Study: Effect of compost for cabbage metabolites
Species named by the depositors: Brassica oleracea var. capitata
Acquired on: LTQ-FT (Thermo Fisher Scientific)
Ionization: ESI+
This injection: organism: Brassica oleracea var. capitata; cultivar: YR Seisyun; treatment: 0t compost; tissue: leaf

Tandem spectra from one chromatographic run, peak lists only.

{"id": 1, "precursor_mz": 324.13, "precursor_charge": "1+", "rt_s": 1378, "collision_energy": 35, "MZ": [268.16,307.04,212.21], "int": [100,10,2]}

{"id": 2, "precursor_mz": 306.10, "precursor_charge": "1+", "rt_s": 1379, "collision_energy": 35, "MZ": [130.08], "int": [100]}

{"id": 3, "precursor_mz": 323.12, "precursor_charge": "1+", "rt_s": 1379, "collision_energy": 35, "MZ": [306.00], "int": [100]}

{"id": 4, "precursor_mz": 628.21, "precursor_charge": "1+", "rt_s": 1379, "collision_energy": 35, "MZ": [609.37,610.33,415.28,414.33,573.28,447.99,452.17,323.29,618.31,534.18,478.90,554.98,416.18,605.31,463.48,360.65,462.36,513.92,607.41,284.08,583.16,362.12], "int": [100,48,43,31,19,17,11,11,10,9,9,8,8,7,7,5,5,5,5,4,4,4]}

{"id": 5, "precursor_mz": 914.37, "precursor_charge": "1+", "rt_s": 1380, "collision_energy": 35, "MZ": [749.74,850.39,362.29,857.54,485.08,448.30,896.62,701.71,583.42,828.44,752.32,798.32,560.53,734.04,504.99,319.42,738.58,340.38,489.42,870.42,609.50,451.43], "int": [100,49,45,44,44,41,39,35,32,31,30,28,25,24,22,22,18,18,18,16,15,14]}

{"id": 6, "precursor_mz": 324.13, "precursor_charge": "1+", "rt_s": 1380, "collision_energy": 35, "MZ": [268.20,307.14,306.41], "int": [100,13,4]}

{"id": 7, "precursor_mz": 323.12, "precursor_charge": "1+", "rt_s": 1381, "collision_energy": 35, "MZ": [306.04], "int": [100]}

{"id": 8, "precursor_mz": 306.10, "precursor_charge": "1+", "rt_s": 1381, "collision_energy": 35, "MZ": [130.10], "int": [100]}

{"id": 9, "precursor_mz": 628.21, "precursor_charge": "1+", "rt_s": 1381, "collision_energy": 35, "MZ": [609.38,610.47,415.20,595.40,413.09,382.28,448.02,611.28,414.24,416.33,383.35,396.03,436.24,583.16,398.38,577.68,596.43,434.13,546.99,461.83,562.97,497.19], "int": [100,48,39,23,22,21,20,16,16,15,12,12,10,8,8,8,7,7,7,7,6,6]}

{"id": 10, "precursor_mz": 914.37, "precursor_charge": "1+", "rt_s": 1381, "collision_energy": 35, "MZ": [895.99,891.84,605.44,734.04,782.87,752.45,652.56,623.36,821.37,586.82,702.64,848.22,619.29,610.40,784.58,659.06,767.20,595.28,469.51,608.13,520.32,624.51], "int": [100,67,28,26,26,21,16,15,13,10,10,10,9,9,9,8,7,6,6,6,5,5]}

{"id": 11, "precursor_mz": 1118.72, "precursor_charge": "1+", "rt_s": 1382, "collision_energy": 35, "MZ": [955.81,598.52,736.68,553.35,388.30,956.43,1064.42,742.17,782.06], "int": [100,64,47,41,22,12,12,8,8]}

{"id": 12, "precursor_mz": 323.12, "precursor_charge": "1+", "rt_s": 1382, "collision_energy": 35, "MZ": [306.05], "int": [100]}

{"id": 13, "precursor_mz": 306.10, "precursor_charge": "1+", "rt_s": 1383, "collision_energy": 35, "MZ": [130.05], "int": [100]}

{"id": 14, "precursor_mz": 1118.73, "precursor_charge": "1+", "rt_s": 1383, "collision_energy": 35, "MZ": [938.08,894.08,333.26,1100.18,527.33,466.31], "int": [100,89,54,48,33,33]}

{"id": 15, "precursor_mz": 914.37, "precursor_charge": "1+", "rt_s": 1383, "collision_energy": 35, "MZ": [752.22,767.29,734.37,755.06,614.14,719.23,362.06,584.42,654.13,849.94,627.14,605.45,723.51,806.43,610.67,800.52,555.04,798.86,785.35,405.19,628.48,573.06], "int": [100,88,37,32,31,27,26,25,25,22,22,22,21,20,19,18,18,16,14,13,13,12]}

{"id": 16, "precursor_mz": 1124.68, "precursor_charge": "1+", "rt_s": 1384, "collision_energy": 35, "MZ": [1065.68,1066.62,1106.76,1105.70,994.57,995.63,1038.67,1096.67,1095.71,1037.65,863.56,898.58], "int": [100,83,22,22,8,6,4,3,3,3,2,2]}

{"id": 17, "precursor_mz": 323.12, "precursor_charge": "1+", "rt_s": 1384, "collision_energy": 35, "MZ": [306.03], "int": [100]}

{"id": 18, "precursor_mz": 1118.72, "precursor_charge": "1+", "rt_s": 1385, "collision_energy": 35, "MZ": [1097.46,1074.73,1064.33,1082.56,1100.51,960.55,1022.37,734.10,820.41,1054.62,989.66,914.32,954.33,832.32], "int": [100,98,80,73,60,52,50,48,44,41,34,23,22,20]}

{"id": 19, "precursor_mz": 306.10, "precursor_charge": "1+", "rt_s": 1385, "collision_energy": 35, "MZ": [130.06], "int": [100]}

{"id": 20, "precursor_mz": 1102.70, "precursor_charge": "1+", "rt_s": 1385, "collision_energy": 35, "MZ": [665.24,666.29,1084.56,647.17,485.27,486.32,1044.56,648.30,1083.54,1043.65,971.55,892.43,607.21,339.25,608.22,504.39,536.22,893.47,1073.65,340.18,891.59,487.30], "int": [100,70,43,33,23,20,19,16,13,11,10,9,7,6,6,5,5,5,5,4,4,4]}

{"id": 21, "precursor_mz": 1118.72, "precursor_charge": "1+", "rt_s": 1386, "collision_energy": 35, "MZ": [403.98,794.33,590.77,758.53,729.34,1081.94,1043.12], "int": [100,90,77,60,57,55,49]}

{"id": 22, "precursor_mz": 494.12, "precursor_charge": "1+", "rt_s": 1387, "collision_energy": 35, "MZ": [365.05,231.07,419.09,177.15,209.08,306.16,262.08], "int": [100,14,12,12,8,7,2]}

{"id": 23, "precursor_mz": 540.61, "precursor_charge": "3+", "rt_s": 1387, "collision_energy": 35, "MZ": [495.21,497.29,736.49,385.02,476.33,441.20,639.23,993.43,735.40,491.75,531.99,311.47,482.63,472.05,312.25,474.12,465.96,393.05,407.83,582.79,1119.98], "int": [100,92,82,71,61,58,54,54,50,45,42,41,38,35,33,30,26,25,24,16,15]}

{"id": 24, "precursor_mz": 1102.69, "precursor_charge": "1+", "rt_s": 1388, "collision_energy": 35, "MZ": [665.27,666.31,647.25,1084.55,485.25,1083.51,486.23,1043.43,648.36,1044.48,892.38,607.30,891.42,339.18,970.39,988.56,487.19,632.41,598.29,745.68,893.37,372.17], "int": [100,34,28,23,19,18,18,16,14,11,11,10,6,6,6,5,4,4,4,4,3,3]}

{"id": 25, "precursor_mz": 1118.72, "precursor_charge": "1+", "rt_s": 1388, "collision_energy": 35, "MZ": [938.13,1059.54,1001.49,984.54,956.23,893.06,920.23,794.19,738.02,602.29], "int": [100,75,62,55,37,32,25,19,14,14]}

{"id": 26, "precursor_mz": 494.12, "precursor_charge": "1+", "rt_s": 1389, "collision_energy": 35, "MZ": [365.12,231.07,177.03,419.03,209.00,306.19,219.08], "int": [100,15,12,12,8,7,2]}

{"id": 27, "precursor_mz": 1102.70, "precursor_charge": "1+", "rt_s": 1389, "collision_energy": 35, "MZ": [665.29,666.35,1084.69,647.27,485.29,486.26,648.25,1044.45,1083.57,1043.49,892.42,891.51,607.31,598.28,608.27,971.43,339.32,746.33,893.40,391.26,970.47,989.47], "int": [100,62,33,27,23,20,19,18,15,11,11,8,7,6,6,5,5,4,4,4,4,3]}

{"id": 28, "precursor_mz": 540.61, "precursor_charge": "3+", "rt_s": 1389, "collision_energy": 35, "MZ": [727.90,482.94,427.13,495.27,588.69,440.40,340.24,379.29,268.15,408.12,283.11,309.10,425.05,301.11,370.51,390.36], "int": [100,86,80,74,65,53,48,34,32,30,24,23,22,18,12,11]}

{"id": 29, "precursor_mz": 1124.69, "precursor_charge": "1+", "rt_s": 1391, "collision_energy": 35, "MZ": [1066.69,1065.79,1106.65,1105.66,995.59,1038.66,1096.70,994.56,1037.64,864.57], "int": [100,68,29,11,9,5,4,4,2,2]}

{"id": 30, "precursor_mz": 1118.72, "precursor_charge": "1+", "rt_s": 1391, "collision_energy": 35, "MZ": [880.62,834.11,1046.00,1026.42,793.62,546.56,555.21,956.26,1082.52], "int": [100,72,33,26,24,21,17,14,8]}

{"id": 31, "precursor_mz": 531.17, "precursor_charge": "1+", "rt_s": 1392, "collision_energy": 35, "MZ": [369.06,207.15,351.03,175.18,291.12,333.05,225.12], "int": [100,95,32,15,3,2,2]}

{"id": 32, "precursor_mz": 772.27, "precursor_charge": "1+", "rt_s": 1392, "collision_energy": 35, "MZ": [530.76,592.28,657.01,609.46,759.33,607.16,695.64,711.41,610.28,368.92,727.65,608.44,643.26,435.14,753.55,572.43,682.34,754.50,315.38,581.20,297.13,560.24], "int": [100,93,60,57,56,50,50,40,39,36,34,32,30,29,27,22,21,20,18,17,16,16]}

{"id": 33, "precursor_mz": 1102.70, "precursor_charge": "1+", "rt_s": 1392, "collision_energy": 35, "MZ": [666.38,665.26,1084.54,1044.48,647.26,485.32,648.26,486.36,607.23,971.34,892.36,608.42,893.24,339.17,1074.51,514.49,891.51,504.21,599.35,505.36,1083.37,875.56], "int": [100,68,42,27,21,21,20,19,11,8,8,7,6,6,5,5,5,5,5,4,4,4]}

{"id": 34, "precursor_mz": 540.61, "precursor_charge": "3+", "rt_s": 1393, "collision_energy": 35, "MZ": [736.50,531.40,495.95,408.31,491.15,636.48,484.23,440.33,497.06,437.29,387.08,609.54,566.21,509.24,362.38,422.39,805.46,218.97,232.03,510.50,512.37], "int": [100,39,34,33,31,29,28,26,24,22,21,19,15,14,14,14,14,12,9,8,8]}

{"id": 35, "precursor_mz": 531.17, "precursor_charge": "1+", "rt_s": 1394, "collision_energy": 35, "MZ": [207.14,369.02,351.02,175.06,291.15], "int": [100,96,36,17,4]}

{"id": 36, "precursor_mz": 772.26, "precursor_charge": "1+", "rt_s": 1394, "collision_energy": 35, "MZ": [530.96,369.03,351.14,610.42,753.66,633.89,754.72,674.11,741.20,758.93,465.42,476.89,588.11,538.34,620.69,294.88,397.95,749.46,609.33,464.28,255.13], "int": [100,64,18,14,13,12,11,7,7,7,7,7,6,6,5,5,5,5,3,3,2]}

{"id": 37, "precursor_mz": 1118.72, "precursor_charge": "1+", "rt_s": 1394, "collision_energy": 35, "MZ": [1099.17,827.26,500.51,577.42,937.64], "int": [100,13,10,9,8]}

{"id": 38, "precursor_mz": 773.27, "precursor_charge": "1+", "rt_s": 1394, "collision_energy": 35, "MZ": [532.18,368.90,755.07,243.11,628.51,464.61,593.60,644.89,611.30,350.79,713.00,737.37,587.49,650.41,715.80,530.67,501.40,610.44,351.47,370.14,374.29], "int": [100,96,87,60,53,45,44,43,41,39,35,29,28,24,22,21,19,18,18,15,12]}

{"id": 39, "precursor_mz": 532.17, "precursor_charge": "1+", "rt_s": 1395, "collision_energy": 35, "MZ": [370.01,207.09,208.16,368.97,352.07,351.24,175.12,176.13,225.24], "int": [100,79,59,37,36,18,12,3,3]}

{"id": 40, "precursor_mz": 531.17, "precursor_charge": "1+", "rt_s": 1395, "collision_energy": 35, "MZ": [207.12,369.02,351.14,175.15,291.17], "int": [100,96,38,17,3]}

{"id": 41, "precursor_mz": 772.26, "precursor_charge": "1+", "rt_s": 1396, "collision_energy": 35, "MZ": [531.07,369.02,351.15,736.88,552.30,673.96,540.99,530.44,754.06,728.19,489.25,722.26,653.16], "int": [100,38,13,4,4,4,3,3,3,3,2,2,2]}

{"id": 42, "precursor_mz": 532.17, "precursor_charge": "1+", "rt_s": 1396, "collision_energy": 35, "MZ": [370.05,207.15,208.16,369.03,352.02,351.06,175.09,292.24], "int": [100,82,48,33,32,14,7,4]}

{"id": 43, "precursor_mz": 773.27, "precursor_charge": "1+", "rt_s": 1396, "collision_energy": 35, "MZ": [531.93,754.73,350.73,531.21,755.44,611.17,361.00,560.46,610.39,369.33,593.42,529.20,390.85,521.50,580.40,709.73], "int": [100,90,57,48,46,32,26,20,20,14,9,9,8,6,5,4]}

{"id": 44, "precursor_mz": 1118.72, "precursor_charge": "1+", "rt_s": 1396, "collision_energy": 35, "MZ": [901.11,774.20,694.23,1099.96,938.41,1046.36,1061.31,581.23,888.70,989.48,610.21,956.19], "int": [100,20,20,18,16,15,12,11,9,6,5,4]}

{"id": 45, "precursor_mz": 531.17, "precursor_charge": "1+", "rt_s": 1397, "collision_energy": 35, "MZ": [369.08,207.06,351.11,174.99,291.06], "int": [100,99,33,15,2]}

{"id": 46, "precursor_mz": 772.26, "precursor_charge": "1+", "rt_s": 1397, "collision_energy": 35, "MZ": [531.05,369.06,351.02,760.17,530.31,754.21,463.65,734.08,245.91,291.15,753.27,655.84,482.31], "int": [100,39,14,8,5,4,3,3,3,3,3,3,2]}

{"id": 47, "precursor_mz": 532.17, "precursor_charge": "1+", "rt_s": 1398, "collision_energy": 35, "MZ": [370.05,207.12,208.13,369.04,352.09,351.07,175.02,176.18,292.17], "int": [100,79,51,37,33,14,10,3,2]}

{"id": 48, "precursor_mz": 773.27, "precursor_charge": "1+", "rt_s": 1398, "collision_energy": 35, "MZ": [532.13,531.19,737.03,370.16,611.46,368.52,561.09,610.34,396.34,341.03,529.23,308.34,321.21,351.25,575.15,587.62,221.12], "int": [100,61,51,48,35,21,17,15,13,12,10,8,6,6,5,5,3]}

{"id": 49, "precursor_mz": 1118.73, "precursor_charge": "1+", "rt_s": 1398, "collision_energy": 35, "MZ": [1075.06,931.12,954.57,955.93,818.45,1082.37,1060.76,956.65,1100.29,603.99,958.19], "int": [100,54,34,15,14,13,12,6,5,5,4]}

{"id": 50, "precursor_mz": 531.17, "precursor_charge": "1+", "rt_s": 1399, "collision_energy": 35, "MZ": [369.04,207.11,351.06,175.15,291.10,225.15], "int": [100,93,34,14,3,2]}

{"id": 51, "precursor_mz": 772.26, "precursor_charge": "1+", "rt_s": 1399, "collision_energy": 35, "MZ": [530.90,369.12,351.09,754.21,727.94,559.49], "int": [100,39,10,4,4,3]}

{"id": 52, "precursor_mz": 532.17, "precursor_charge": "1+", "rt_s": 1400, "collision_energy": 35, "MZ": [370.01,207.09,208.17,369.01,352.21,351.20,175.02,176.16,226.14], "int": [100,71,57,38,28,18,9,5,2]}

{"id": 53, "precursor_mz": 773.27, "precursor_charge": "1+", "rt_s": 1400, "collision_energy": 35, "MZ": [531.88,575.16,675.31,369.52,685.96,611.49,755.02,352.23,593.24,534.08,293.55,600.99,626.38], "int": [100,59,57,50,43,43,36,36,25,24,20,18,9]}

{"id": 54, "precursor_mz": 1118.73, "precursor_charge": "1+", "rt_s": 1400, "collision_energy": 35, "MZ": [1060.39,956.30,938.47,454.58,724.32,788.48,882.62,835.11,535.26], "int": [100,18,16,14,7,6,6,6,2]}

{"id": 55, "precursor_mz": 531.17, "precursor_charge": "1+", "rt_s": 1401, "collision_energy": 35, "MZ": [207.18,369.04,351.02,175.14,225.11,291.18], "int": [100,95,34,17,3,3]}

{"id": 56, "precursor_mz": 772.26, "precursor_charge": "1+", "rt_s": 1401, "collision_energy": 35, "MZ": [530.97,368.98,350.94,720.63,753.42,559.20,745.77,609.13,448.39,674.45,727.62,619.32,436.20], "int": [100,34,6,6,6,6,5,5,3,3,2,2,2]}

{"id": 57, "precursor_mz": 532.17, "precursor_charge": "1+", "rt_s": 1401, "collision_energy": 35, "MZ": [370.14,207.08,208.15,369.13,352.08,351.10,175.07,176.09,291.16,225.18], "int": [100,89,55,49,32,20,13,6,2,2]}

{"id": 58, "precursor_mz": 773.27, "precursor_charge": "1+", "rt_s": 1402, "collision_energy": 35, "MZ": [756.48,531.80,432.60,689.92,369.15,711.51,530.78,755.44,715.57,674.98,606.47,692.04,425.28,370.24,525.24,617.00,384.29,545.17,611.60], "int": [100,96,93,85,84,75,66,50,48,42,38,36,34,21,21,20,16,14,12]}

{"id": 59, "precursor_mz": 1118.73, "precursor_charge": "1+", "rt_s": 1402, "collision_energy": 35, "MZ": [1034.21,668.35,1096.18,383.07,800.42], "int": [100,72,65,64,17]}

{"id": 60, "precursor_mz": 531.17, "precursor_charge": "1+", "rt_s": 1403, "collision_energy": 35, "MZ": [207.09,369.03,351.09,175.15,291.17,225.13], "int": [100,96,36,14,3,3]}

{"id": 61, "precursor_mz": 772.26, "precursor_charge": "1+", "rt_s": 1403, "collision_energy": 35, "MZ": [531.01,368.97,754.24,310.14,753.59,341.41,610.48,690.30,319.03,496.18,566.31,350.32,408.33,486.41,718.47,397.43,545.38,631.68,607.96,263.37,351.11,727.32], "int": [100,24,13,10,8,7,7,7,7,5,5,5,5,4,4,4,3,3,3,3,3,3]}

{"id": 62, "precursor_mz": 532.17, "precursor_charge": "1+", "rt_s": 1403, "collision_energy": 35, "MZ": [370.09,207.10,208.07,368.99,352.16,351.08,175.14,175.99,292.12,225.09,334.20], "int": [100,70,58,39,31,13,6,5,2,2,2]}

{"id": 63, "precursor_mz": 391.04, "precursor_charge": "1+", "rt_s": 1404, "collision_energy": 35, "MZ": [130.08,310.75,374.24,162.13,245.19,149.12,166.98,373.05,278.91,118.20,308.04,346.16,159.02], "int": [100,84,51,44,18,18,7,7,6,3,2,2,2]}
